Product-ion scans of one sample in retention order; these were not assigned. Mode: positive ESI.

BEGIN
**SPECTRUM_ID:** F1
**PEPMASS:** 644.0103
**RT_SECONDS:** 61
picco 247.9883: 15
picco 270.9754: 10
picco 280.9620: 12
picco 463.2417: 17
picco 493.9254: 11
picco 518.0054: 14
picco 602.0374: 24
picco 603.0136: 20
picco 621.9393: 12
picco 644.0145: 100
END

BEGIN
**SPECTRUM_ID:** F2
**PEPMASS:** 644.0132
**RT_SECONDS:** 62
picco 289.9406: 39
picco 405.0013: 41
picco 540.0042: 33
picco 559.9367: 32
picco 561.4343: 36
picco 562.0277: 35
picco 602.0101: 100
picco 602.0569: 49
picco 619.9731: 52
picco 641.9938: 31
END

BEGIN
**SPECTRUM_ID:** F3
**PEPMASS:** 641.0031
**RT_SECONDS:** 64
picco 288.0659: 18
picco 299.0093: 19
picco 341.2202: 18
picco 440.9265: 24
picco 510.0148: 17
picco 582.0211: 22
picco 583.0483: 17
picco 602.0325: 100
picco 603.0753: 33
picco 603.1034: 24
END

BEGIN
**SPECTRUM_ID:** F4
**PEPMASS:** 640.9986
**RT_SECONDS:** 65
picco 152.8916: 23
picco 269.1067: 9
picco 312.0908: 14
picco 497.0154: 15
picco 516.0182: 11
picco 518.0148: 16
picco 582.0146: 10
picco 585.0414: 13
picco 602.0319: 100
picco 640.9957: 20
END

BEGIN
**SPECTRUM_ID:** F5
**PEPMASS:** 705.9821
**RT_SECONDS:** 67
picco 461.9250: 15
picco 469.1483: 18
picco 602.0192: 96
picco 603.0245: 15
picco 622.0430: 15
picco 643.9943: 48
picco 645.0173: 26
picco 685.9981: 21
picco 704.1652: 16
picco 705.9724: 100
END

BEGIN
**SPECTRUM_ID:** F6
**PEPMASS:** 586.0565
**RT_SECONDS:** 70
picco 213.8145: 16
picco 220.9359: 14
picco 269.9964: 12
picco 455.9724: 14
picco 458.2262: 16
picco 476.0070: 16
picco 518.4260: 14
picco 558.0030: 100
picco 559.0369: 15
picco 586.0495: 19
END

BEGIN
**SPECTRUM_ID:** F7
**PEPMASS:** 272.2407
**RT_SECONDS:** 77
picco 100.1119: 100
picco 102.1232: 5
picco 139.0851: 11
picco 150.9722: 6
picco 169.0374: 5
picco 209.1680: 23
picco 227.1749: 76
picco 228.1774: 16
picco 252.9270: 5
picco 255.1251: 7
END

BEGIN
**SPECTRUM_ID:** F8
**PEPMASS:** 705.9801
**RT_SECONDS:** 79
picco 309.9439: 13
picco 372.9073: 17
picco 393.9560: 17
picco 540.0307: 13
picco 571.9707: 12
picco 582.0090: 21
picco 602.0268: 100
picco 622.0317: 19
picco 644.0025: 54
picco 644.9995: 12
END

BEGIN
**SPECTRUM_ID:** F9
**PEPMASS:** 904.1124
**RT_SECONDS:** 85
picco 283.1053: 33
picco 284.1126: 16
picco 322.8865: 13
picco 442.7928: 13
picco 460.0497: 12
picco 572.8555: 15
picco 643.9998: 100
picco 645.9514: 12
picco 648.0226: 15
picco 669.2970: 17
END

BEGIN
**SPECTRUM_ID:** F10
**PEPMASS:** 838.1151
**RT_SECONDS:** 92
picco 144.0823: 31
picco 217.1003: 27
picco 260.8831: 7
picco 433.8926: 8
picco 460.9669: 8
picco 478.4862: 8
picco 581.3267: 9
picco 622.0407: 100
picco 623.0200: 11
picco 644.0190: 22
END

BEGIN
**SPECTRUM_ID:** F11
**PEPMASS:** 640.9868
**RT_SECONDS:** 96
picco 239.0501: 10
picco 290.9807: 8
picco 337.0919: 8
picco 477.9670: 11
picco 487.1236: 11
picco 581.9990: 12
picco 601.9636: 19
picco 602.0137: 100
picco 603.0137: 12
picco 631.0022: 10
END

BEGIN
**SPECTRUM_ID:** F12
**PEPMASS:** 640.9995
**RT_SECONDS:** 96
picco 269.9713: 28
picco 328.0635: 18
picco 458.9266: 20
picco 601.8704: 27
picco 601.9087: 41
picco 601.9658: 100
picco 602.0223: 94
picco 602.9468: 25
picco 603.0090: 28
picco 638.3483: 28
END

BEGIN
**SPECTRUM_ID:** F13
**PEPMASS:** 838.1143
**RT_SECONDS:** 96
picco 144.0733: 21
picco 217.0979: 40
picco 217.1271: 18
picco 621.9058: 25
picco 621.9583: 50
picco 622.0380: 100
picco 622.1092: 44
picco 623.0333: 31
picco 644.0161: 62
picco 644.0883: 21
END

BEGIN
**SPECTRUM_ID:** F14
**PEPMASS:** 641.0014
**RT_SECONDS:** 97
picco 190.9858: 18
picco 290.9231: 15
picco 540.7907: 14
picco 573.2007: 12
picco 582.0188: 12
picco 601.9484: 13
picco 602.0033: 100
picco 602.0521: 59
picco 602.1247: 19
picco 603.0137: 27
END

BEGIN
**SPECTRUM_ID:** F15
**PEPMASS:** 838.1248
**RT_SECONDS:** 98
picco 144.0872: 17
picco 215.0236: 7
picco 217.1010: 33
picco 261.0465: 5
picco 426.9532: 5
picco 479.9591: 5
picco 622.0289: 100
picco 623.0515: 12
picco 644.0151: 39
picco 645.0251: 7
END

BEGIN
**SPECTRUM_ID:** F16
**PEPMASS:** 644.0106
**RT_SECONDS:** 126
picco 271.0620: 26
picco 442.7972: 33
picco 519.0190: 26
picco 530.9587: 29
picco 539.1306: 28
picco 539.9919: 26
picco 601.9011: 32
picco 601.9951: 100
picco 602.0649: 77
picco 639.9385: 48
END

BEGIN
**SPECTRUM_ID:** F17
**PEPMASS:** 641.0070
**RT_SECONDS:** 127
picco 310.9910: 47
picco 412.8567: 42
picco 462.0013: 39
picco 518.0138: 41
picco 600.6679: 41
picco 601.9702: 42
picco 602.0177: 100
picco 602.0649: 60
picco 603.0519: 50
picco 641.0121: 47
END

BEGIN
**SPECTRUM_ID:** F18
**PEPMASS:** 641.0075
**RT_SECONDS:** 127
picco 321.2110: 14
picco 411.2707: 11
picco 435.0671: 11
picco 457.9901: 12
picco 484.9598: 15
picco 602.0118: 100
picco 603.0266: 21
picco 606.1531: 12
picco 606.3735: 11
picco 613.2870: 11
END

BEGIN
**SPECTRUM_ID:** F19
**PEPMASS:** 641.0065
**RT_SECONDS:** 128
picco 311.9594: 27
picco 453.9747: 25
picco 517.9796: 49
picco 538.0138: 25
picco 539.9536: 25
picco 581.9990: 29
picco 601.9885: 56
picco 602.0293: 100
picco 602.9974: 31
picco 603.0623: 45
END

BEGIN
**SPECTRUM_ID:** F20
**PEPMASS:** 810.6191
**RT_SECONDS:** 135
picco 138.0516: 34
picco 170.0825: 36
picco 188.0903: 100
picco 204.0762: 15
picco 218.0621: 34
picco 403.1432: 14
picco 421.1216: 15
picco 608.2100: 35
picco 609.2177: 15
picco 622.0162: 20
END

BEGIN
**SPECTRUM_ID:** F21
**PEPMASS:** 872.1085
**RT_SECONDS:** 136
picco 183.0940: 7
picco 251.0496: 6
picco 251.0744: 12
picco 466.4275: 6
picco 644.0021: 100
picco 645.0067: 21
picco 698.1279: 6
picco 737.6084: 7
picco 776.2195: 8
picco 851.0352: 7
END

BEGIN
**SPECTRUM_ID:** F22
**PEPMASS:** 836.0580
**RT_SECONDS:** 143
picco 214.9597: 25
picco 215.0286: 100
picco 216.0271: 17
picco 402.0023: 9
picco 456.1878: 12
picco 566.0168: 10
picco 622.0762: 10
picco 643.8024: 10
picco 644.0444: 9
picco 706.2180: 11
END

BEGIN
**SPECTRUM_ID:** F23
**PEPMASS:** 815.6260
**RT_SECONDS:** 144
picco 170.0808: 60
picco 188.0977: 100
picco 202.1167: 50
picco 204.0896: 31
picco 236.0786: 53
picco 405.1541: 52
picco 421.1337: 32
picco 421.1554: 37
picco 608.2358: 51
picco 644.0223: 31
END

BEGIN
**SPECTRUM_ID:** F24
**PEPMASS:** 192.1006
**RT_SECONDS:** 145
picco 106.0626: 4
picco 107.0686: 3
picco 108.0839: 7
picco 110.0600: 4
picco 120.0803: 3
picco 134.0585: 12
picco 149.0818: 11
picco 150.0913: 37
picco 151.0903: 5
picco 192.1045: 100
END

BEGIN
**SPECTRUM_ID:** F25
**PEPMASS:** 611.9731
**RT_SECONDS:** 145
picco 126.0608: 23
picco 128.0705: 41
picco 138.0543: 98
picco 146.0838: 18
picco 168.0692: 29
picco 170.0816: 100
picco 171.0941: 19
picco 184.0935: 19
picco 188.0943: 27
picco 421.1459: 17
END

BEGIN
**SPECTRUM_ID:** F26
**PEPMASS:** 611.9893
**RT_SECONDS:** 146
picco 111.0548: 49
picco 126.0571: 32
picco 128.0746: 88
picco 138.0605: 98
picco 146.0918: 42
picco 168.0664: 35
picco 170.0982: 43
picco 184.1049: 54
picco 188.1060: 100
picco 218.0677: 47
END

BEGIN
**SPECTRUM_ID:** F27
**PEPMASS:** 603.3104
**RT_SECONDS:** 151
picco 136.0695: 14
picco 147.0612: 15
picco 197.1223: 20
picco 237.1308: 14
picco 244.1201: 100
picco 245.1234: 24
picco 245.1414: 15
picco 246.1362: 15
picco 272.1679: 13
picco 407.2040: 20
END

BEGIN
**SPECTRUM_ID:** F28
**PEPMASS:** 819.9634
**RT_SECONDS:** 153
picco 138.0524: 40
picco 168.0576: 39
picco 170.0763: 69
picco 184.1021: 51
picco 188.0833: 100
picco 188.1098: 62
picco 202.1076: 89
picco 421.1419: 55
picco 608.2311: 62
picco 622.2720: 49
END

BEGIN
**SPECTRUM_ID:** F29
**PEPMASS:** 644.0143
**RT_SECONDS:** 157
picco 184.1230: 37
picco 320.9850: 31
picco 411.0338: 28
picco 538.0154: 50
picco 540.0039: 27
picco 541.9889: 33
picco 581.9973: 43
picco 602.0188: 100
picco 603.0258: 47
picco 619.9380: 27
END

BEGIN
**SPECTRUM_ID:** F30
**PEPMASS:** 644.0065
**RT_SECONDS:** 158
picco 232.9891: 17
picco 333.1562: 14
picco 418.9426: 17
picco 489.0496: 15
picco 519.9842: 16
picco 527.2269: 20
picco 569.1608: 18
picco 581.9858: 19
picco 582.0278: 17
picco 602.0062: 100
END

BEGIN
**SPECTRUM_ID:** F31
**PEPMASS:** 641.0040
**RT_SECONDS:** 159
picco 212.1001: 25
picco 213.0475: 18
picco 281.1312: 17
picco 288.8484: 18
picco 298.9884: 22
picco 327.1553: 17
picco 390.0568: 17
picco 499.2619: 17
picco 602.0340: 100
picco 631.6675: 39
END

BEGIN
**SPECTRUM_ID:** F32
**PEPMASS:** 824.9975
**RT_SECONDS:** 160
picco 138.0540: 22
picco 170.0793: 30
picco 184.0935: 39
picco 188.0897: 45
picco 202.1066: 100
picco 203.1103: 22
picco 218.0635: 33
picco 421.1433: 25
picco 622.2301: 31
picco 623.2468: 28
END

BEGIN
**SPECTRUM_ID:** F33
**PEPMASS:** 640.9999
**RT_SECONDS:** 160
picco 110.0607: 13
picco 212.1007: 41
picco 304.2878: 17
picco 316.1490: 16
picco 327.1602: 24
picco 358.1756: 14
picco 530.2026: 17
picco 602.0172: 100
picco 603.0118: 25
picco 641.0012: 42
END

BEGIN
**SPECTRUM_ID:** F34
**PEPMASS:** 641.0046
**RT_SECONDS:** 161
picco 199.9763: 20
picco 212.0944: 38
picco 213.1140: 16
picco 327.1641: 74
picco 328.1508: 25
picco 517.9750: 17
picco 555.1757: 15
picco 581.9932: 20
picco 601.9464: 15
picco 602.0175: 100
END

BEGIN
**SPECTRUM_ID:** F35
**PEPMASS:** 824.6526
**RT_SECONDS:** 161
picco 128.0000: 18
picco 138.0568: 30
picco 168.0628: 15
picco 184.0956: 42
picco 202.1080: 100
picco 301.0737: 15
picco 405.1470: 20
picco 419.1720: 14
picco 622.2454: 23
picco 688.7600: 18
END

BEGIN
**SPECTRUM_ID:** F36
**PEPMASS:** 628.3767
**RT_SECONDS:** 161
picco 169.1358: 34
picco 183.1500: 28
picco 197.1324: 62
picco 211.1441: 37
picco 215.1401: 27
picco 217.1171: 100
picco 294.1837: 38
picco 312.1915: 46
picco 318.1711: 56
picco 411.2666: 60
END

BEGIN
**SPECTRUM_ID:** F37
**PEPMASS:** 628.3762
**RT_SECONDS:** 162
picco 183.1499: 40
picco 197.1286: 51
picco 211.1467: 30
picco 217.1209: 100
picco 294.1880: 26
picco 310.2167: 24
picco 312.1960: 60
picco 318.1714: 54
picco 411.2639: 72
picco 528.3083: 30
END

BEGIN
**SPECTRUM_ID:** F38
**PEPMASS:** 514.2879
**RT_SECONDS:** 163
picco 155.0816: 50
picco 169.1384: 17
picco 187.0699: 20
picco 197.1298: 25
picco 243.1302: 33
picco 256.1378: 24
picco 284.1243: 100
picco 285.1301: 26
picco 318.1756: 19
picco 415.2176: 69
END

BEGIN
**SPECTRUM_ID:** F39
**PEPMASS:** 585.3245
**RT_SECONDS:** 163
picco 197.1262: 67
picco 225.1332: 30
picco 226.1250: 100
picco 327.1660: 27
picco 339.2018: 35
picco 357.1825: 27
picco 455.2145: 24
picco 468.2425: 40
picco 472.2491: 27
picco 486.2625: 49
END

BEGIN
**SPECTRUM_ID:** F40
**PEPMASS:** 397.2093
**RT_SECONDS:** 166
picco 114.0872: 20
picco 127.0918: 33
picco 169.0604: 22
picco 169.0733: 20
picco 183.0736: 47
picco 183.1512: 84
picco 229.1545: 100
picco 230.1586: 29
picco 266.1277: 36
picco 351.2129: 30
END

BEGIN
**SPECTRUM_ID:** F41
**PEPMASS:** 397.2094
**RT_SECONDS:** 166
picco 130.0126: 14
picco 141.0657: 14
picco 169.0557: 24
picco 183.0781: 28
picco 183.1457: 44
picco 229.1568: 100
picco 230.1620: 20
picco 266.1107: 28
picco 351.2078: 23
picco 395.2125: 24
END

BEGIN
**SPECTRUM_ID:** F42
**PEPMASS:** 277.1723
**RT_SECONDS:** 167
picco 130.0521: 28
picco 147.0779: 24
picco 169.1337: 21
picco 183.1508: 55
picco 184.1485: 21
picco 204.0457: 14
picco 211.1453: 100
picco 212.1446: 13
picco 227.1060: 16
picco 244.1361: 38
END

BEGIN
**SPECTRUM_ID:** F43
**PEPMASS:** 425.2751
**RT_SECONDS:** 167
picco 156.0833: 17
picco 163.0769: 15
picco 175.1198: 17
picco 183.1247: 16
picco 211.1389: 19
picco 215.1407: 100
picco 216.1534: 19
picco 238.1130: 14
picco 289.1175: 16
picco 312.1944: 64
END

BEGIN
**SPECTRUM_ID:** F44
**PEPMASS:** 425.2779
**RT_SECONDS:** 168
picco 126.0646: 44
picco 131.9366: 14
picco 156.0929: 13
picco 183.1545: 23
picco 199.1109: 14
picco 215.1435: 100
picco 216.1408: 19
picco 217.0142: 14
picco 312.1765: 57
picco 312.7741: 14
END

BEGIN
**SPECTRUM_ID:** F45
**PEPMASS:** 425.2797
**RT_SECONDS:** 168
picco 102.0572: 17
picco 136.9295: 13
picco 169.1330: 13
picco 212.1496: 12
picco 215.1387: 76
picco 216.1484: 25
picco 245.0901: 14
picco 312.1923: 100
picco 313.1892: 12
picco 328.6523: 15
END

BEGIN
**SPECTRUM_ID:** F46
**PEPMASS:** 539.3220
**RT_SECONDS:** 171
picco 183.1466: 17
picco 211.1428: 22
picco 212.0986: 100
picco 215.1338: 37
picco 217.1356: 13
picco 245.0890: 14
picco 297.1507: 13
picco 325.1669: 22
picco 426.2271: 31
picco 437.1859: 16
END

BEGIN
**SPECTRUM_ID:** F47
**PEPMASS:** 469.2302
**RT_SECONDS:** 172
picco 130.0485: 8
picco 131.0158: 8
picco 167.0908: 9
picco 168.0874: 7
picco 181.0905: 12
picco 195.0785: 13
picco 217.1348: 7
picco 229.1500: 100
picco 230.1380: 9
picco 292.0755: 7
END

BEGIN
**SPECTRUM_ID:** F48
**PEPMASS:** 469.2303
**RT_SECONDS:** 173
picco 118.0590: 11
picco 195.0830: 21
picco 229.1572: 100
picco 230.1690: 21
picco 240.0992: 9
picco 292.1358: 20
picco 295.0978: 12
picco 315.1435: 13
picco 346.1285: 9
picco 399.0040: 10
END

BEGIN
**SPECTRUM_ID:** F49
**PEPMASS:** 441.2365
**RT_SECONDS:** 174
picco 140.0688: 26
picco 140.0903: 15
picco 183.1520: 17
picco 193.1295: 11
picco 205.0612: 11
picco 229.1559: 100
picco 230.1308: 14
picco 264.1391: 16
picco 438.2315: 22
picco 439.2446: 26
END

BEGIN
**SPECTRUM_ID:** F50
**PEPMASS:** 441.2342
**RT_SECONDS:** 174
picco 140.0663: 12
picco 149.0681: 11
picco 183.1219: 13
picco 185.0938: 17
picco 197.0802: 13
picco 229.1218: 12
picco 229.1548: 100
picco 264.1369: 20
picco 295.1046: 11
picco 425.2803: 12
END

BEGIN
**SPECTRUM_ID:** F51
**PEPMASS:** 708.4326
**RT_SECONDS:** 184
picco 199.1091: 30
picco 213.1212: 100
picco 296.2082: 25
picco 397.2459: 98
picco 398.2258: 24
picco 399.2501: 21
picco 468.3057: 34
picco 496.3088: 47
picco 602.0202: 39
picco 629.2800: 67
END

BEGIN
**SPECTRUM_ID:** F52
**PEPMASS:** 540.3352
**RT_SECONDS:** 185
picco 183.1506: 91
picco 184.1495: 27
picco 211.1451: 40
picco 212.1473: 25
picco 215.1427: 20
picco 233.1464: 26
picco 330.1929: 22
picco 421.2969: 20
picco 427.2621: 100
picco 428.2600: 22
END

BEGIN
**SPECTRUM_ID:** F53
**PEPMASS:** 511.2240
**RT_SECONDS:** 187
picco 128.0719: 11
picco 213.1315: 13
picco 217.1451: 11
picco 267.0624: 14
picco 267.1140: 100
picco 267.1554: 17
picco 268.1031: 18
picco 269.1263: 12
picco 308.1444: 12
picco 413.1581: 11
END

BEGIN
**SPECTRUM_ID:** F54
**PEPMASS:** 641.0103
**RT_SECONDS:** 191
picco 209.1360: 13
picco 308.0145: 13
picco 329.1669: 13
picco 350.0324: 12
picco 403.0918: 13
picco 418.0759: 12
picco 595.2542: 12
picco 601.9500: 22
picco 602.0294: 100
picco 636.2985: 12
END

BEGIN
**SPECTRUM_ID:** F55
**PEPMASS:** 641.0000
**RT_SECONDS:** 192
picco 168.0635: 9
picco 253.1782: 10
picco 262.1017: 8
picco 354.9906: 8
picco 413.9850: 9
picco 563.1851: 11
picco 602.0264: 100
picco 602.8917: 9
picco 603.0198: 10
picco 641.0076: 41
END

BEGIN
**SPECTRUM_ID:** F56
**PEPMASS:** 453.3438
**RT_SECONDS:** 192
picco 100.1143: 36
picco 182.1496: 32
picco 209.1640: 53
picco 210.1472: 72
picco 211.1488: 26
picco 226.1873: 21
picco 326.2820: 20
picco 327.2855: 18
picco 435.3302: 24
picco 453.3370: 100
END

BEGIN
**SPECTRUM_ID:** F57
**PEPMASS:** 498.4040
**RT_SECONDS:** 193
picco 100.1109: 18
picco 209.1629: 39
picco 210.1461: 54
picco 336.2267: 17
picco 435.3364: 38
picco 436.3380: 16
picco 453.3553: 100
picco 454.3246: 19
picco 454.3540: 17
picco 455.3600: 18
END

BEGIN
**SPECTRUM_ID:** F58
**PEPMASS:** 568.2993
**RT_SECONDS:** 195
picco 129.0696: 12
picco 169.1357: 100
picco 197.1346: 35
picco 209.1292: 14
picco 231.1830: 18
picco 292.1361: 22
picco 304.9828: 12
picco 313.1165: 12
picco 338.1153: 33
picco 338.1694: 16
END

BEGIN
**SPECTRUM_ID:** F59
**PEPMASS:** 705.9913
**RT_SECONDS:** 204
picco 244.0115: 12
picco 270.1530: 14
picco 312.1927: 21
picco 314.0579: 12
picco 331.1715: 14
picco 393.2177: 13
picco 601.9832: 12
picco 644.0104: 100
picco 645.0119: 31
picco 705.9960: 15
END

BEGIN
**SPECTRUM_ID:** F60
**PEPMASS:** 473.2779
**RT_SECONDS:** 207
picco 120.0756: 75
picco 126.0664: 34
picco 217.1309: 100
picco 218.1237: 29
picco 229.1496: 30
picco 245.1367: 69
picco 263.1163: 25
picco 263.1628: 31
picco 376.2098: 42
picco 376.2464: 26
END

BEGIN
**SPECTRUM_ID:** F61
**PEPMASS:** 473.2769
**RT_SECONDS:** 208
picco 98.0639: 17
picco 120.0796: 46
picco 217.1356: 100
picco 218.1424: 24
picco 229.1606: 18
picco 245.1330: 46
picco 279.1708: 56
picco 360.1964: 32
picco 376.2191: 24
picco 473.2740: 50
END

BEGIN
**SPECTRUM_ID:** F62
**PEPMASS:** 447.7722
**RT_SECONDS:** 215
picco 130.0473: 22
picco 133.0753: 25
picco 153.0770: 21
picco 155.0868: 26
picco 177.1101: 100
picco 201.9753: 22
picco 218.0804: 32
picco 240.1492: 21
picco 245.1511: 23
picco 425.2270: 25
END

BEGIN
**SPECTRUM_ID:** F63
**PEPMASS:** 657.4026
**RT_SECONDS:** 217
picco 129.1046: 16
picco 199.1428: 55
picco 263.1404: 92
picco 270.1130: 16
picco 270.2281: 22
picco 296.2049: 19
picco 360.1537: 16
picco 360.1902: 100
picco 361.2016: 16
picco 512.2598: 22
END

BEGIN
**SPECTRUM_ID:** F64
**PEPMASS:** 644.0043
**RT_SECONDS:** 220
picco 249.9601: 19
picco 253.1341: 20
picco 287.9593: 18
picco 455.9935: 28
picco 504.2618: 25
picco 582.3001: 18
picco 582.8091: 29
picco 602.0391: 100
picco 632.3617: 22
picco 639.9691: 25
END

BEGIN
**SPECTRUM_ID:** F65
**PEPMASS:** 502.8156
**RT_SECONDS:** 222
picco 115.0776: 34
picco 124.0837: 32
picco 133.0886: 56
picco 177.1119: 100
picco 205.0363: 18
picco 221.1500: 25
picco 288.1293: 16
picco 347.6597: 19
picco 402.9195: 18
picco 426.2044: 16
END

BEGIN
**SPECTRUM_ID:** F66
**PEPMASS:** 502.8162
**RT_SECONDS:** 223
picco 133.0878: 100
picco 159.1047: 13
picco 166.0713: 15
picco 177.1105: 14
picco 215.1249: 18
picco 221.1359: 27
picco 340.0664: 15
picco 362.6737: 13
picco 401.6577: 13
picco 451.9988: 17
END

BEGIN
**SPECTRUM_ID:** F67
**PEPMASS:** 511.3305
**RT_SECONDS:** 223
picco 102.0654: 22
picco 133.0878: 100
picco 177.1142: 73
picco 179.1282: 24
picco 199.1360: 21
picco 214.0633: 20
picco 221.1388: 24
picco 265.1732: 19
picco 283.1855: 20
picco 367.2342: 22
END

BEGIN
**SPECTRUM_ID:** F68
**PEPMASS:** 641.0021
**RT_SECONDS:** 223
picco 266.1335: 23
picco 271.9479: 21
picco 299.9834: 20
picco 302.1024: 16
picco 422.8549: 16
picco 436.5273: 23
picco 438.2513: 16
picco 540.0134: 18
picco 602.0291: 100
picco 640.9984: 22
END

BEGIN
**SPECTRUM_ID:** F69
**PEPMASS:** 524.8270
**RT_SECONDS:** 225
picco 102.0692: 38
picco 103.8739: 16
picco 131.0669: 16
picco 133.0866: 84
picco 177.1148: 100
picco 263.0338: 16
picco 321.9898: 16
picco 408.1125: 17
picco 490.2039: 16
picco 506.5894: 16
END

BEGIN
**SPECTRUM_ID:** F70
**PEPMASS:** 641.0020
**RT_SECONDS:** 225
picco 157.0888: 9
picco 323.1537: 8
picco 342.1749: 10
picco 537.7073: 13
picco 538.0027: 9
picco 548.5599: 11
picco 602.0223: 100
picco 603.0187: 9
picco 619.9686: 10
picco 641.0062: 26
END

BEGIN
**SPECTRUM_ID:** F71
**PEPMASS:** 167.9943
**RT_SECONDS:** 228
picco 109.0130: 19
picco 124.0229: 29
picco 125.0218: 13
picco 134.0032: 6
picco 134.9498: 8
picco 135.0152: 68
picco 135.0374: 10
picco 136.0211: 51
picco 137.0094: 15
picco 167.9976: 100
END

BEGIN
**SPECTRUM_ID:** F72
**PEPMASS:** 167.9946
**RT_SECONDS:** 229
picco 104.0572: 6
picco 109.0128: 20
picco 110.0182: 12
picco 124.0229: 30
picco 135.0144: 100
picco 136.0208: 28
picco 137.0240: 6
picco 165.9484: 4
picco 167.9950: 65
END

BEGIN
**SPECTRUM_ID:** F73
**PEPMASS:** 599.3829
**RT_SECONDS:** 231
picco 133.0867: 100
picco 134.0911: 25
picco 144.0779: 10
picco 146.0924: 17
picco 175.1018: 18
picco 177.1153: 37
picco 221.1429: 18
picco 222.1465: 11
picco 263.1435: 10
picco 360.2001: 12
END

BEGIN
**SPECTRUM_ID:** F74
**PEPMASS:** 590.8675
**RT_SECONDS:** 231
picco 117.0884: 17
picco 133.0855: 100
picco 177.1122: 74
picco 208.9571: 16
picco 221.1450: 28
picco 263.1231: 14
picco 309.1846: 28
picco 319.6959: 12
picco 506.0033: 13
picco 540.0025: 15
END

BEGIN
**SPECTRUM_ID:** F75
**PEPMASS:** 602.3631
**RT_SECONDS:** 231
picco 133.0903: 69
picco 134.0939: 65
picco 155.1013: 35
picco 161.0676: 27
picco 177.1151: 100
picco 199.1258: 28
picco 221.1511: 54
picco 393.8763: 30
picco 430.4804: 29
picco 591.8126: 25
END

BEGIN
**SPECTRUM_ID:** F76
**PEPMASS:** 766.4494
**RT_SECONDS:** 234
picco 153.1429: 17
picco 209.1284: 26
picco 217.1138: 15
picco 263.1432: 44
picco 308.1993: 36
picco 350.9165: 17
picco 360.1970: 100
picco 407.2664: 18
picco 551.8891: 14
picco 703.9796: 14
END

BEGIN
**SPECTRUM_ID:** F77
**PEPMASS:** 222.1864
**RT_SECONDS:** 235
picco 110.0589: 16
picco 129.0678: 9
picco 131.0914: 8
picco 137.0771: 7
picco 149.0973: 11
picco 151.9630: 7
picco 166.0930: 7
picco 166.1246: 22
picco 167.1281: 13
picco 222.1830: 100
END

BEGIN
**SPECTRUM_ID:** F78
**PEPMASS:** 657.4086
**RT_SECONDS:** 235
picco 133.0856: 100
picco 155.1020: 34
picco 161.1233: 18
picco 166.0921: 22
picco 177.1158: 52
picco 219.1383: 22
picco 221.1456: 27
picco 422.9639: 19
picco 541.2853: 21
picco 570.4833: 31
END

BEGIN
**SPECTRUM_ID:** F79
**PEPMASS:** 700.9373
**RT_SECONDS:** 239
picco 133.0849: 73
picco 134.0871: 10
picco 175.0942: 10
picco 180.1027: 10
picco 213.1364: 11
picco 221.1268: 13
picco 328.1213: 11
picco 353.2267: 17
picco 360.0235: 15
picco 644.0092: 100
END

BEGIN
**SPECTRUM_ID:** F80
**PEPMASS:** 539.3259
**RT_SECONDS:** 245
picco 102.0668: 36
picco 124.0812: 63
picco 133.0869: 100
picco 134.0904: 24
picco 159.1055: 25
picco 175.1003: 38
picco 177.1148: 62
picco 191.1355: 20
picco 221.1375: 21
picco 349.1743: 26
END

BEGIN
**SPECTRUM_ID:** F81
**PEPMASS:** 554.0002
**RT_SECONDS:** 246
picco 102.0705: 35
picco 124.0788: 17
picco 133.0908: 100
picco 144.0777: 20
picco 152.0650: 16
picco 177.1173: 51
picco 252.8821: 15
picco 257.7877: 16
picco 434.9639: 17
picco 535.3570: 14
END

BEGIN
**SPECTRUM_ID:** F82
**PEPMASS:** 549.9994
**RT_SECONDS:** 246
picco 102.0604: 10
picco 133.0868: 100
picco 137.0590: 11
picco 152.0580: 11
picco 155.0971: 23
picco 177.1149: 58
picco 178.1170: 13
picco 395.2436: 11
picco 443.1579: 11
picco 471.7652: 12
END

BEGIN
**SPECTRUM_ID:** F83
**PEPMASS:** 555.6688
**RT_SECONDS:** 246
picco 124.0836: 33
picco 133.0846: 100
picco 136.1167: 15
picco 146.1004: 16
picco 160.0476: 16
picco 166.0950: 28
picco 177.1149: 43
picco 178.1142: 14
picco 210.1200: 18
picco 265.1710: 15
END

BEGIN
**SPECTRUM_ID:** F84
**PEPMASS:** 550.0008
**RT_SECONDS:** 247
picco 124.0753: 25
picco 133.0835: 100
picco 133.1250: 16
picco 134.0918: 18
picco 146.0954: 20
picco 161.1156: 18
picco 177.1140: 17
picco 345.8489: 18
picco 375.1850: 19
picco 505.5184: 19
END

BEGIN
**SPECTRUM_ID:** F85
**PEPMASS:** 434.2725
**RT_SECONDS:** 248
picco 133.0913: 26
picco 165.1364: 18
picco 197.1345: 37
picco 295.1865: 22
picco 296.2052: 60
picco 297.2078: 28
picco 390.4553: 17
picco 393.2343: 17
picco 393.2604: 19
picco 395.2693: 100
END

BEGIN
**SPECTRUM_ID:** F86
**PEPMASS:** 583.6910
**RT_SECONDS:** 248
picco 124.0794: 20
picco 133.0860: 69
picco 144.0766: 28
picco 146.0897: 29
picco 168.1087: 17
picco 177.1116: 100
picco 188.0954: 18
picco 199.0943: 23
picco 221.1451: 25
picco 558.0099: 37
END

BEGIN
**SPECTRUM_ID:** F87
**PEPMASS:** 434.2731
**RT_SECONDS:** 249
picco 120.0866: 42
picco 133.0825: 25
picco 169.1389: 45
picco 170.1277: 29
picco 197.1292: 70
picco 296.2012: 59
picco 367.2655: 32
picco 393.2480: 61
picco 395.2678: 100
picco 396.2726: 37
END

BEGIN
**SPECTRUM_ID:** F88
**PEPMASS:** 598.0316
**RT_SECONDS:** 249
picco 128.1213: 15
picco 131.0699: 18
picco 133.0847: 100
picco 134.0914: 26
picco 175.0892: 23
picco 177.1128: 39
picco 207.9619: 16
picco 240.0614: 16
picco 265.1616: 16
picco 444.4825: 17
END

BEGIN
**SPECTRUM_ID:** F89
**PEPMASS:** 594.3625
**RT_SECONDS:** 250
picco 111.0741: 17
picco 115.9658: 16
picco 133.0879: 100
picco 135.0905: 14
picco 177.1172: 42
picco 188.0925: 16
picco 221.1377: 23
picco 251.0732: 14
picco 288.0858: 15
picco 446.7253: 18
END

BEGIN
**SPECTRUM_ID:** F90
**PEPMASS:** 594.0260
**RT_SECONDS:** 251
picco 113.0678: 16
picco 133.0892: 100
picco 133.1185: 16
picco 147.0979: 18
picco 155.0993: 38
picco 177.0991: 17
picco 188.0992: 18
picco 221.1367: 15
picco 222.1582: 17
picco 468.2427: 16
END

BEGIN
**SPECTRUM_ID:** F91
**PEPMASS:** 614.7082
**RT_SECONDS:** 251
picco 102.0748: 23
picco 124.0792: 18
picco 132.0756: 17
picco 133.0877: 100
picco 144.0775: 21
picco 146.0954: 46
picco 166.0869: 24
picco 177.1121: 34
picco 221.1393: 41
picco 483.0860: 19
END

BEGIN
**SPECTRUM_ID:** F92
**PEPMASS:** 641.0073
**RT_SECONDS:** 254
picco 152.0206: 25
picco 177.1121: 26
picco 313.1683: 20
picco 415.2585: 19
picco 485.9745: 19
picco 523.2878: 29
picco 540.0058: 21
picco 602.0278: 100
picco 603.0327: 32
picco 624.3048: 19
END

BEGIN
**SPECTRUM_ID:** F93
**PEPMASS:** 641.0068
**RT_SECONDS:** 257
picco 201.1155: 9
picco 300.9976: 17
picco 377.0946: 10
picco 540.2154: 11
picco 564.7800: 9
picco 570.6683: 12
picco 578.2125: 9
picco 601.9353: 10
picco 602.0320: 100
picco 622.0337: 15
END

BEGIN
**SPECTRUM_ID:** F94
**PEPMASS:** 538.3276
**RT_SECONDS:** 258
picco 95.0829: 21
picco 125.0166: 22
picco 131.0716: 22
picco 133.0872: 100
picco 140.0554: 20
picco 146.1042: 22
picco 166.1009: 21
picco 219.0892: 21
picco 347.1701: 20
picco 483.2658: 20
END

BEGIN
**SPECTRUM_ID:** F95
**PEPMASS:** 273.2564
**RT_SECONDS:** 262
picco 95.0816: 4
picco 96.1073: 4
picco 137.1300: 5
picco 155.1427: 13
picco 212.2036: 100
picco 213.2088: 20
END

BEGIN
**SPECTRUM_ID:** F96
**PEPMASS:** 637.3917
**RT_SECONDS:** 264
picco 102.0661: 17
picco 131.0682: 26
picco 133.0788: 100
picco 155.0926: 25
picco 166.0881: 38
picco 177.1106: 87
picco 177.1432: 16
picco 196.0906: 16
picco 221.1334: 42
picco 265.1606: 24
END

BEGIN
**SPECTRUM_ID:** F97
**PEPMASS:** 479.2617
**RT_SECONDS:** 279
picco 133.0780: 11
picco 143.0746: 10
picco 169.9951: 10
picco 218.1053: 12
picco 251.1214: 100
picco 252.1187: 10
picco 277.0975: 10
picco 285.0870: 14
picco 285.1701: 12
picco 448.2419: 10
END

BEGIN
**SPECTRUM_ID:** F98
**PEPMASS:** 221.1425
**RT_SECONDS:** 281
picco 106.0701: 20
picco 144.9197: 10
picco 149.0232: 23
picco 152.1000: 15
picco 171.0137: 23
picco 187.0252: 27
picco 191.0031: 16
picco 207.0256: 75
picco 207.0365: 100
picco 209.0124: 85
END

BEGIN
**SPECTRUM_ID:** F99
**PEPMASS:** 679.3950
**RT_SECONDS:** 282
picco 102.0674: 23
picco 102.0812: 26
picco 124.0825: 39
picco 133.0840: 100
picco 175.0927: 26
picco 177.1166: 28
picco 209.7675: 23
picco 533.6199: 29
picco 603.0887: 26
picco 626.3405: 24
END

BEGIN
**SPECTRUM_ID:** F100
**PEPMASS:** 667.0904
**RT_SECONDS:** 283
picco 133.0910: 6
picco 177.1141: 11
picco 622.0314: 100
picco 623.0390: 14
END

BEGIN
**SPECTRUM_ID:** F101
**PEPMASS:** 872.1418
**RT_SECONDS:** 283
picco 115.0750: 12
picco 142.0233: 15
picco 177.1205: 19
picco 251.1308: 100
picco 252.1644: 12
picco 253.1343: 11
picco 253.1895: 13
picco 455.4657: 12
picco 644.0074: 38
picco 732.9374: 16
END

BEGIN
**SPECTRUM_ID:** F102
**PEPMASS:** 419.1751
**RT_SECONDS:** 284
picco 111.0456: 17
picco 119.0553: 100
picco 119.0845: 15
picco 237.1053: 10
picco 258.9084: 14
picco 264.1609: 11
picco 272.1108: 12
picco 286.0361: 10
picco 313.2305: 12
picco 335.1469: 11
END

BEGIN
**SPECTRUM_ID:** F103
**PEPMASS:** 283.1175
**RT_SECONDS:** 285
picco 97.0715: 14
picco 115.0653: 16
picco 119.0518: 100
picco 129.0038: 11
picco 139.0773: 11
picco 149.1374: 16
picco 159.0305: 11
picco 168.0037: 12
picco 195.1389: 17
picco 208.1261: 27
END

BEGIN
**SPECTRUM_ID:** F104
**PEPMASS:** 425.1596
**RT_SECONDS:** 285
picco 119.0449: 14
picco 146.0484: 14
picco 169.0866: 11
picco 199.0265: 13
picco 254.1243: 13
picco 332.0798: 13
picco 338.9620: 14
picco 378.0277: 12
picco 383.1586: 12
picco 425.1585: 100
END

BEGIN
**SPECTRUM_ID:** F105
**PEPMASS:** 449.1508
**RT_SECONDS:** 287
picco 119.0356: 14
picco 133.0653: 15
picco 175.0109: 34
picco 225.1852: 41
picco 226.2046: 15
picco 260.9903: 14
picco 337.0237: 72
picco 337.0983: 14
picco 338.0379: 13
picco 393.0916: 100
END

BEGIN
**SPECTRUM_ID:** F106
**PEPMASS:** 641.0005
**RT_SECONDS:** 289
picco 133.0891: 35
picco 229.1452: 26
picco 432.9545: 28
picco 559.8107: 27
picco 582.0115: 48
picco 583.9930: 38
picco 586.7961: 27
picco 602.0229: 100
picco 603.0386: 26
picco 622.4726: 30
END

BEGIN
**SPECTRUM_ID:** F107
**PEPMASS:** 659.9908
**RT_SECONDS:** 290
picco 124.0780: 25
picco 133.0913: 36
picco 316.0021: 18
picco 349.9420: 17
picco 376.1695: 21
picco 475.9957: 21
picco 499.1103: 21
picco 540.0206: 23
picco 552.8036: 21
picco 602.0210: 100
END

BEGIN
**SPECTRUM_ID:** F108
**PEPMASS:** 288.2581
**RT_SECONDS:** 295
picco 109.1028: 6
picco 123.1176: 6
picco 224.2377: 100
picco 225.2395: 19
picco 240.2303: 14
picco 241.2343: 28
picco 242.2472: 6
picco 270.2444: 4
END

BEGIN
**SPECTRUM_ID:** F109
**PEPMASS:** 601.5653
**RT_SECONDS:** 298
picco 240.2353: 100
picco 241.2471: 14
picco 301.2924: 27
picco 302.2989: 5
END

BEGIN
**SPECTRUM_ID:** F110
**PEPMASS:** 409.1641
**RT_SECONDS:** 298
picco 127.9499: 8
picco 128.9894: 9
picco 129.1240: 10
picco 165.9192: 8
picco 166.0532: 9
picco 169.9731: 7
picco 244.1871: 6
picco 284.1891: 10
picco 376.1535: 6
picco 409.1667: 100
END

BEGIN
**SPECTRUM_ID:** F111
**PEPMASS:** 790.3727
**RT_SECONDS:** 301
picco 105.0714: 55
picco 121.0667: 31
picco 147.0682: 13
picco 249.1123: 7
picco 267.1259: 13
picco 387.1813: 66
picco 388.1850: 15
picco 409.1638: 100
picco 413.0843: 7
picco 461.1073: 7
END

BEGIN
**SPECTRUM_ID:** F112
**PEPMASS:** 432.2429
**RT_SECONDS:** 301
picco 105.0663: 100
picco 121.0691: 23
picco 203.0151: 14
picco 228.0771: 17
picco 239.9171: 13
picco 241.0532: 16
picco 253.1219: 15
picco 308.9831: 15
picco 387.2176: 12
picco 397.2090: 16
END

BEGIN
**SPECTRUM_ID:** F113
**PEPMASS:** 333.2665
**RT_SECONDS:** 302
picco 95.0829: 11
picco 132.8869: 10
picco 147.1161: 12
picco 166.1346: 10
picco 173.0285: 10
picco 231.0979: 11
picco 240.1848: 10
picco 240.2347: 100
picco 242.2287: 15
picco 295.2385: 16
END

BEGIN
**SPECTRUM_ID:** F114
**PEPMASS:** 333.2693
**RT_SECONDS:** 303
picco 109.1024: 13
picco 130.0834: 12
picco 133.1062: 17
picco 149.0618: 17
picco 183.1840: 14
picco 219.0612: 15
picco 238.2446: 16
picco 240.2335: 100
picco 241.2379: 21
picco 295.0871: 14
END

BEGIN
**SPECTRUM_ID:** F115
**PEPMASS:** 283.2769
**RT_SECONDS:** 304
picco 95.0966: 11
picco 109.0995: 13
picco 129.1036: 6
picco 166.9980: 6
picco 183.1717: 8
picco 214.2206: 15
picco 240.2413: 49
picco 241.2290: 10
picco 254.2558: 100
picco 255.2509: 15
END

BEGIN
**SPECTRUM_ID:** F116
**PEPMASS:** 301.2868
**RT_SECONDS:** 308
picco 111.1235: 9
picco 143.0886: 8
picco 145.0997: 19
picco 149.9740: 9
picco 183.1761: 18
picco 193.0626: 9
picco 240.2315: 100
picco 241.2343: 47
picco 242.2392: 13
picco 299.2000: 8
END

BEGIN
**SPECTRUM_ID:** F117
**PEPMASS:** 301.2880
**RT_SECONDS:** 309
picco 109.1026: 4
picco 135.1180: 5
picco 145.1038: 6
picco 155.1045: 5
picco 183.1766: 12
picco 240.2347: 100
picco 241.2391: 10
picco 242.2586: 11
picco 299.1870: 4
END

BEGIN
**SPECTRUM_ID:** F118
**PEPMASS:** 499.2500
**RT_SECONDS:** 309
picco 122.0301: 71
picco 124.0805: 59
picco 203.0693: 71
picco 256.1575: 63
picco 268.9727: 81
picco 277.1110: 68
picco 324.0545: 67
picco 345.0275: 87
picco 367.0906: 72
picco 393.8685: 100
END

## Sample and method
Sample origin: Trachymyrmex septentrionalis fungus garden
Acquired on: maXis
Extract: DCM:MeOH 2:1
Method: C18 UHPLC, maXis Q-TOF ESI
Material: fungus garden
Data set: 20180213 NSF FGA metadata MassIVE
